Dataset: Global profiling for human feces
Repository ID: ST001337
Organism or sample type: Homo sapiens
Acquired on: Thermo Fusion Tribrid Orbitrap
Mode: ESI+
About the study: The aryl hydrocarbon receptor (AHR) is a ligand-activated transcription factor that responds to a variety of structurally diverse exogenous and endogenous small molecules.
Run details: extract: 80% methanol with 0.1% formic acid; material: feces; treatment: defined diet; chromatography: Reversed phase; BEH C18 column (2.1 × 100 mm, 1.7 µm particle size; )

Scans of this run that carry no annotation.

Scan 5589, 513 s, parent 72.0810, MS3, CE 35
# HIGH, over 40%
72.0811
# MID, 10 to 40%
55.0547 56.0499 57.0577 70.0652
# LOW, up to 10%
57.8173

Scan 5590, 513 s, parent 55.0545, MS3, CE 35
# HIGH, over 40%
50.7650 52.7203

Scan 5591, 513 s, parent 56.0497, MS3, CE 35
# HIGH, over 40%
52.1999 52.6669 54.0324 54.1804 56.0501

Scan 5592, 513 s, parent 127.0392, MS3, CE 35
# HIGH, over 40%
127.0390
# MID, 10 to 40%
109.0285
# LOW, up to 10%
53.0390 57.9886

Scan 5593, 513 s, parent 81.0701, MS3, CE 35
# HIGH, over 40%
50.3306 71.1718 79.0546

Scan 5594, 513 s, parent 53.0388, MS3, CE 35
# HIGH, over 40%
51.0235

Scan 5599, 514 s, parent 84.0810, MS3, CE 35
# HIGH, over 40%
56.0497 84.0809
# LOW, up to 10%
50.7108 55.0546 71.8492 82.0654

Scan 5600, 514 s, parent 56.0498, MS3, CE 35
# HIGH, over 40%
52.0368

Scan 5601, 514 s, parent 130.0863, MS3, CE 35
# HIGH, over 40%
67.9426 94.2222

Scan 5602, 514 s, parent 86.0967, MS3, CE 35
# HIGH, over 40%
86.0963

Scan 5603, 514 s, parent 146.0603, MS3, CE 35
# HIGH, over 40%
118.0653
# MID, 10 to 40%
60.7196 91.0545
# LOW, up to 10%
132.2917

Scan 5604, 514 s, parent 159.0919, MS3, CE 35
# HIGH, over 40%
132.0814
# MID, 10 to 40%
151.2171 159.0917

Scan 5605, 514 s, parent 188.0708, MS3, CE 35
# HIGH, over 40%
118.0654 146.0605
# MID, 10 to 40%
82.3173 111.3228 118.7487 144.0807 178.2753

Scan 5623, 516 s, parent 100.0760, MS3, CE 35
# HIGH, over 40%
56.0498 100.0758
# MID, 10 to 40%
58.5027 88.7514

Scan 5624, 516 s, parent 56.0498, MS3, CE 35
# HIGH, over 40%
52.5939 56.0499

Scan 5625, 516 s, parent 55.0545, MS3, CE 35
# HIGH, over 40%
50.1433 50.2308 50.7199 50.9605 53.3587 53.5492

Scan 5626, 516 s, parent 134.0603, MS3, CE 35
# HIGH, over 40%
106.0660 134.0609
# MID, 10 to 40%
56.2278 74.7543 75.0716 88.3980 122.1022

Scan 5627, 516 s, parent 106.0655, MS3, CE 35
# HIGH, over 40%
77.0393 79.0547 106.0647
# MID, 10 to 40%
59.8155 66.3802

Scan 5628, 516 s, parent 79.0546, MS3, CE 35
# HIGH, over 40%
77.0390
# MID, 10 to 40%
50.6108 79.0546

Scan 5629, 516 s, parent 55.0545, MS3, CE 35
# HIGH, over 40%
50.0472 50.6671

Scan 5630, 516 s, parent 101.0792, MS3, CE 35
# HIGH, over 40%
55.0165 60.5336

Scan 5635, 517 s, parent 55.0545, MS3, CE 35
# HIGH, over 40%
51.4067

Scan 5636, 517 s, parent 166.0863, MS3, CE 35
# HIGH, over 40%
96.0810
# MID, 10 to 40%
106.0652 107.0729 120.0811 122.0963 124.0758
# LOW, up to 10%
81.0575 121.0892 148.0773 166.0871

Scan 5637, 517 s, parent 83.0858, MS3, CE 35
# HIGH, over 40%
55.0546
# MID, 10 to 40%
58.9279

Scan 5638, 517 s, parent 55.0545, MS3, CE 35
# HIGH, over 40%
51.3908 51.5065

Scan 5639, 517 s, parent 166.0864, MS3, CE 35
# HIGH, over 40%
96.0810
# MID, 10 to 40%
106.0656 107.0729 122.0969 124.0765
# LOW, up to 10%
58.0879 68.0088 120.0810 121.0894 148.1819

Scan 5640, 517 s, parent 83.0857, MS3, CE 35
# HIGH, over 40%
55.0547

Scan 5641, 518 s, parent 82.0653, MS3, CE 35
# HIGH, over 40%
55.0548 78.3509

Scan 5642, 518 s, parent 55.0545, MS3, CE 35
# HIGH, over 40%
51.1200 53.0066

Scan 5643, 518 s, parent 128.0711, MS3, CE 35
# HIGH, over 40%
65.2503
